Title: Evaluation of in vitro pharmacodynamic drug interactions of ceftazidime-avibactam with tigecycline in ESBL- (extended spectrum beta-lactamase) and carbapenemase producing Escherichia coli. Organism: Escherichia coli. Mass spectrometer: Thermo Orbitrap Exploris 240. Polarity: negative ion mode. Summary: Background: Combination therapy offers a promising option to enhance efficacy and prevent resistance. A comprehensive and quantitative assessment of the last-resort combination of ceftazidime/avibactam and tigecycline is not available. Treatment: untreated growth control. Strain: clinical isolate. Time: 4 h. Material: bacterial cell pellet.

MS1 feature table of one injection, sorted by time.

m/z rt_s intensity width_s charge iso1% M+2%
61.018 64 2.1e6 3 - - -
133.992 64 9.8e4 15 - - -
134.895 65 1.2e6 15 - - -
136.892 65 3.7e5 17 - - -
61.988 66 1.2e6 3 - - -
352.214 68 2.6e5 32 - - -
338.198 68 1.3e5 11 - - -
106.041 69 1.6e6 2 - - -
169.834 69 1.7e6 11 - - -
167.837 69 1.7e6 7 - - -
171.832 69 6.4e5 11 - - -
173.829 69 2.5e5 11 - - -
83.025 70 1.5e6 4 - - -
109.041 70 5.9e5 3 - - -
61.988 70 1.5e6 4 - - -
204.935 72 8.7e4 6 - - -
73.029 72 7.9e4 2 - - -
131.036 73 2.0e5 4 - - -
194.856 74 8.7e4 9 - - -
194.906 75 3.7e5 7 - - -
328.169 75 1.3e5 10 - - -
160.936 75 1.3e5 7 - - -
158.871 75 9.0e4 6 - - -
180.957 75 8.5e4 12 - - -
131.036 76 6.2e5 3 - - -
239.126 76 1.5e5 4 - - -
172.958 77 1.2e6 11 - - -
265.148 77 8.3e5 21 - - -
97.041 77 7.3e5 15 - - -
196.995 77 6.1e5 12 - - -
253.112 77 3.1e5 4 - - -
314.928 77 1.1e5 12 - - -
246.941 77 1.0e5 7 - - -
277.148 77 8.0e4 3 - - -
292.946 77 2.4e5 11 - - -
234.922 77 1.5e5 9 - - -
744.553 77 1.5e5 5 1 54 -
140.986 77 1.3e5 18 - - -
173.958 77 1.2e5 8 - - -
208.935 77 1.1e5 9 - - -
123.068 77 8.8e4 4 - - -
232.925 78 1.7e6 10 - - -
310.902 78 6.3e5 11 - - -
179.038 78 5.7e5 24 - - -
166.055 78 4.5e5 22 - - -
100.934 78 4.3e5 21 - - -
154.948 78 3.4e5 9 - - -
257.961 78 2.1e5 9 - - -
221.031 78 2.1e5 8 - - -
311.902 78 2.0e5 4 - - -
78.057 78 1.9e5 6 - - -
293.180 78 1.8e5 6 - - -
293.891 78 1.7e5 11 - - -
136.991 78 1.7e5 20 - - -
694.988 78 1.5e5 9 - - -
721.494 78 1.3e5 9 - - -
298.130 78 1.2e5 19 - - -
784.511 78 1.2e5 16 1 35 -
166.984 78 1.2e5 17 - - -
299.008 78 1.1e5 10 - - -
312.899 78 1.0e5 9 - - -
174.955 78 9.9e4 10 - - -
79.615 78 9.5e4 5 - - -
397.227 78 9.4e4 20 - - -
294.889 78 9.2e4 11 - - -
270.977 78 8.5e4 6 - - -
256.961 79 1.4e6 10 - - -
119.017 79 7.9e5 22 - - -
292.892 79 7.4e5 9 - - -
340.204 79 4.9e5 11 - - -
94.981 79 4.5e5 21 - - -
334.939 79 3.3e5 9 1 21 -
351.222 79 3.2e5 9 1 18 38
130.944 79 3.0e5 13 - - -
701.995 79 2.7e5 19 - - -
379.253 79 1.7e5 11 - - -
235.122 79 1.3e5 41 - - -
258.958 79 1.3e5 11 - - -
338.965 79 9.3e4 8 - - -
686.973 79 2.9e5 20 - - -
309.175 79 2.8e5 12 - - -
185.155 79 2.6e5 23 - - -
233.924 79 2.3e5 15 - - -
585.343 79 1.7e5 22 1 43 -
341.197 79 1.1e5 16 - - -
719.532 79 1.0e5 13 - - -
249.150 79 9.9e4 7 - - -
316.928 79 8.2e4 6 - - -
403.020 79 8.2e4 6 - - -
370.870 79 8.1e4 8 - - -
98.025 80 2.3e5 5 - - -
319.232 80 1.3e5 12 - - -
374.895 80 9.8e4 8 - - -
96.970 80 8.9e4 11 - - -
133.052 80 1.7e6 3 - - -
116.935 80 3.8e5 3 - - -
117.021 80 2.6e5 3 - - -
156.002 80 1.4e5 19 - - -
84.020 80 1.3e5 8 - - -
74.025 80 1.1e5 15 - - -
205.938 80 1.1e5 10 - - -
156.999 80 9.7e4 17 - - -
284.969 80 8.2e4 5 - - -
316.982 81 1.3e5 15 - - -
337.185 81 7.9e4 9 - - -
280.998 82 1.3e5 15 - - -
342.998 82 9.8e4 14 - - -
660.957 82 9.4e4 6 - - -
680.973 82 8.0e4 9 - - -
225.111 82 1.5e5 6 - - -
239.096 83 1.6e5 3 - - -
218.069 83 8.3e4 7 - - -
707.996 83 8.1e4 8 - - -
119.036 84 3.2e5 8 - - -
108.057 84 3.1e5 9 - - -
80.026 84 2.4e5 6 - - -
134.056 84 1.9e5 11 - - -
134.047 84 1.7e5 15 - - -
191.058 84 1.4e5 14 - - -
672.456 84 1.1e5 16 - - -
337.206 84 1.1e5 20 - - -
77.015 84 9.7e4 4 - - -
694.487 84 9.7e4 11 - - -
233.985 84 8.5e4 9 - - -
305.216 84 3.6e5 12 1 21 -
205.160 84 2.1e5 28 - - -
699.479 84 1.4e5 20 - - -
115.051 84 1.4e5 7 - - -
137.047 84 1.2e5 9 - - -
140.047 84 1.1e5 3 - - -
315.254 84 1.1e5 4 - - -
189.078 85 4.4e5 13 - - -
162.079 85 3.5e5 14 - - -
190.074 85 3.5e5 13 - - -
187.074 85 3.2e5 12 - - -
291.111 85 3.2e5 6 - - -
204.089 85 3.1e5 15 - - -
215.105 85 2.0e5 13 - - -
214.110 85 1.9e5 12 - - -
172.071 85 1.7e5 10 - - -
189.090 85 1.6e5 14 - - -
185.071 85 1.4e5 6 - - -
268.132 85 1.3e5 13 - - -
180.078 85 1.3e5 12 - - -
217.085 85 1.2e5 12 - - -
185.058 85 1.2e5 12 - - -
221.105 85 1.2e5 13 - - -
281.127 85 1.2e5 11 - - -
240.089 85 1.2e5 12 - - -
215.069 85 1.1e5 15 - - -
239.069 85 1.1e5 10 - - -
290.116 85 1.0e5 6 - - -
309.122 85 1.0e5 5 - - -
215.094 85 9.5e4 8 - - -
280.095 85 9.4e4 4 - - -
163.063 85 2.0e6 9 1 7 -
124.052 85 1.9e6 8 - - -
121.052 85 1.9e6 8 - - -
297.153 85 1.8e6 9 1 15 4
90.010 85 1.8e6 2 - - -
147.068 85 1.7e6 8 - - -
122.036 85 1.6e6 4 - - -
68.014 85 1.5e6 8 - - -
65.999 85 1.5e6 4 - - -
159.068 85 1.4e6 6 - - -
67.030 85 1.3e6 5 - - -
99.020 85 1.3e6 4 - - -
116.026 85 1.3e6 4 - - -
104.026 85 1.2e6 4 - - -
82.041 85 1.1e6 8 - - -
108.020 85 9.6e5 4 - - -
82.030 85 8.9e5 8 - - -
148.052 85 7.7e5 8 - - -
136.052 85 7.6e5 8 - - -
134.060 85 7.2e5 4 - - -
161.083 85 6.4e5 12 - - -
205.073 85 6.4e5 11 - - -
138.067 85 6.3e5 8 - - -
123.057 85 5.5e5 8 - - -
100.999 85 5.3e5 2 - - -
110.036 85 5.3e5 8 - - -
117.021 85 5.2e5 8 - - -
177.078 85 5.1e5 9 - - -
174.079 85 5.0e5 9 - - -
93.010 85 4.9e5 4 - - -
84.028 85 4.7e5 4 - - -
185.084 85 4.6e5 9 - - -
188.094 85 4.5e5 14 - - -
160.063 85 3.9e5 9 - - -
216.089 85 3.9e5 14 - - -
134.073 85 3.8e5 8 - - -
161.047 85 3.7e5 15 - - -
146.073 85 3.5e5 8 - - -
146.036 85 3.2e5 6 - - -
142.041 85 3.1e5 8 - - -
165.078 85 2.9e5 7 - - -
135.020 85 2.8e5 2 - - -
137.036 85 2.7e5 8 - - -
81.046 85 2.6e5 6 - - -
121.028 85 2.6e5 7 - - -
115.015 85 2.0e5 8 - - -
96.009 85 1.9e5 16 - - -
75.009 85 1.9e5 22 - - -
98.036 85 1.8e5 11 - - -
191.094 85 1.8e5 11 - - -
135.057 85 1.8e5 10 - - -
119.062 85 1.8e5 9 - - -
86.025 85 1.6e5 19 - - -
231.100 85 1.5e5 15 - - -
186.042 85 1.4e5 11 - - -
123.020 85 1.4e5 10 - - -
299.259 85 1.4e5 11 - - -
138.031 85 1.4e5 7 - - -
263.129 85 1.3e5 3 - - -
242.105 85 1.1e5 13 - - -
151.063 85 1.1e5 7 - - -
169.124 85 1.1e5 9 - - -
246.100 85 9.8e4 9 - - -
113.036 85 9.7e4 8 - - -
209.058 85 9.6e4 6 - - -
193.073 85 8.9e4 9 - - -
713.495 86 1.6e5 21 - - -
179.094 86 7.9e4 11 - - -
291.200 87 6.5e5 11 1 19 -
201.113 87 1.4e5 4 - - -
185.047 87 1.1e5 11 - - -
323.169 87 9.1e4 6 - - -
88.004 87 9.0e4 8 - - -
228.089 87 2.7e5 13 - - -
135.031 87 2.6e5 9 - - -
375.180 87 2.6e5 5 - - -
174.067 87 1.8e5 13 - - -
307.159 87 1.1e5 4 - - -
139.051 87 8.7e4 9 - - -
221.155 88 1.8e6 5 1 14 -
277.185 88 5.1e5 10 1 19 -
220.147 88 4.4e5 4 - - -
687.980 88 4.2e5 20 - - -
587.359 88 3.7e5 4 - - -
329.153 88 3.4e5 6 - - -
356.172 88 1.7e5 4 - - -
165.041 88 1.2e5 14 - - -
313.079 88 1.1e5 20 - - -
389.164 88 9.2e4 4 - - -
266.075 88 9.1e4 3 - - -
241.969 88 8.9e4 16 - - -
309.171 89 7.1e5 6 1 20 -
673.463 89 4.1e5 20 - - -
467.142 89 3.2e5 4 - - -
271.228 89 2.6e5 10 - - -
87.009 89 1.5e5 21 - - -
499.238 89 1.2e5 4 - - -
431.211 89 1.1e5 5 - - -
125.899 89 1.1e5 26 - - -
66.010 89 2.0e6 2 - - -
118.041 89 2.0e6 2 - - -
90.010 89 1.8e6 2 - - -
65.999 89 1.4e6 2 - - -
116.026 89 1.4e6 2 - - -
122.036 89 1.3e6 2 - - -
104.026 89 1.1e6 2 - - -
134.036 89 9.2e5 2 - - -
99.020 89 9.2e5 2 - - -
105.046 89 8.8e5 2 - - -
184.063 89 8.2e5 9 - - -
79.030 89 6.7e5 2 - - -
95.025 89 6.6e5 2 - - -
106.056 89 6.5e5 2 - - -
173.083 89 6.5e5 12 - - -
138.067 89 5.9e5 2 - - -
144.057 89 5.8e5 2 - - -
150.067 89 5.7e5 2 - - -
93.010 89 5.5e5 2 - - -
89.015 89 5.3e5 8 - - -
149.047 89 5.1e5 2 - - -
143.036 89 5.1e5 2 - - -
155.037 89 5.0e5 4 - - -
106.027 89 4.7e5 4 - - -
199.074 89 4.4e5 9 - - -
135.068 89 4.2e5 2 - - -
120.020 89 4.2e5 4 - - -
202.074 89 3.6e5 12 - - -
147.031 89 3.5e5 9 - - -
148.063 89 3.2e5 2 - - -
311.187 89 3.1e5 5 - - -
279.111 89 2.9e5 11 - - -
159.031 89 2.7e5 9 - - -
226.085 89 2.5e5 14 - - -
146.047 89 2.3e5 9 - - -
187.082 89 2.2e5 14 - - -
94.041 89 2.0e5 14 - - -
178.062 89 1.9e5 21 - - -
150.031 89 1.8e5 3 - - -
203.094 89 1.7e5 14 - - -
173.066 89 1.6e5 11 - - -
164.083 89 1.5e5 11 - - -
93.046 89 1.5e5 6 - - -
218.105 89 1.5e5 16 - - -
179.058 89 1.2e5 9 - - -
164.058 89 1.2e5 11 - - -
232.084 89 1.1e5 11 - - -
244.084 89 8.7e4 10 - - -
213.090 90 1.8e6 12 - - -
225.090 90 1.4e6 3 - - -
198.079 90 1.2e6 9 1 12 -
252.101 90 1.0e6 3 1 12 -
200.094 90 7.5e5 9 - - -
237.090 90 7.0e5 9 1 16 -
211.074 90 6.9e5 3 - - -
210.079 90 6.9e5 3 - - -
239.105 90 6.5e5 12 - - -
212.094 90 5.8e5 9 - - -
227.105 90 5.7e5 12 - - -
266.116 90 5.4e5 6 - - -
264.100 90 4.2e5 3 - - -
278.116 90 4.2e5 6 - - -
187.063 90 4.1e5 13 - - -
305.127 90 4.0e5 5 - - -
251.105 90 3.6e5 9 - - -
243.100 90 3.6e5 5 - - -
238.085 90 3.5e5 3 - - -
240.100 90 3.4e5 9 - - -
224.094 90 2.8e5 9 - - -
229.085 90 2.8e5 14 - - -
293.127 90 2.7e5 12 - - -
200.058 90 2.7e5 7 - - -
241.121 90 2.4e5 10 - - -
276.100 90 2.4e5 7 - - -
255.100 90 2.3e5 12 - - -
230.105 90 2.2e5 3 - - -
249.090 90 2.1e5 14 - - -
181.052 90 2.0e5 14 - - -
257.116 90 1.9e5 9 - - -
280.132 90 1.9e5 14 - - -
332.138 90 1.9e5 11 - - -
222.079 90 1.8e5 7 - - -
303.112 90 1.8e5 5 - - -
253.084 90 1.7e5 6 - - -
195.068 90 1.7e5 12 - - -
270.111 90 1.7e5 14 - - -
290.116 90 1.7e5 4 - - -
212.058 90 1.6e5 9 - - -
227.069 90 1.6e5 12 - - -
226.110 90 1.5e5 15 - - -
317.127 90 1.5e5 4 - - -
263.105 90 1.5e5 12 - - -
344.138 90 1.5e5 12 - - -
228.101 90 1.4e5 12 - - -
292.132 90 1.4e5 12 - - -
242.116 90 1.3e5 12 - - -
265.096 90 1.3e5 9 - - -
277.096 90 1.3e5 4 - - -
267.111 90 1.3e5 10 - - -
265.121 90 1.2e5 8 - - -
269.116 90 1.2e5 12 - - -
182.989 90 1.2e5 13 - - -
224.069 90 1.1e5 11 - - -
202.110 90 1.1e5 13 - - -
256.096 90 1.1e5 11 - - -
176.047 90 1.1e5 8 - - -
172.052 90 9.6e4 14 - - -
168.032 90 9.5e4 6 - - -
167.037 90 8.5e4 7 - - -
117.929 90 3.4e5 21 - - -
155.108 90 1.6e5 11 - - -
353.201 90 1.6e5 21 - - -
61.020 90 9.0e4 6 - - -
707.996 90 8.6e4 8 - - -
249.113 91 1.0e6 6 1 17 -
83.058 91 2.1e5 6 - - -
713.996 91 1.2e5 20 - - -
266.152 91 1.1e5 20 - - -
63.993 91 9.8e4 3 - - -
118.927 91 9.1e4 19 - - -
243.197 92 2.9e5 5 - - -
282.111 92 2.3e5 5 - - -
254.116 92 2.2e5 7 - - -
253.121 92 1.9e5 11 - - -
267.100 92 1.5e5 6 - - -
296.127 92 1.4e5 10 - - -
319.143 92 1.3e5 5 - - -
284.127 92 1.1e5 6 - - -
114.934 92 1.1e5 21 - - -
672.958 92 1.0e5 6 - - -
700.988 92 4.9e5 20 - - -
295.155 92 2.7e5 3 - - -
279.160 92 2.3e5 5 - - -
270.208 92 2.2e5 4 - - -
277.145 92 2.1e5 4 - - -
229.181 92 1.3e5 9 - - -
223.029 92 1.0e5 21 - - -
172.063 93 2.1e6 3 - - -
130.041 93 2.0e6 3 - - -
120.057 93 2.0e6 3 - - -
171.068 93 1.9e6 12 - - -
118.041 93 1.8e6 3 - - -
121.052 93 1.6e6 3 - - -
132.057 93 1.5e6 3 - - -
124.052 93 1.4e6 3 - - -
147.068 93 1.2e6 3 - - -
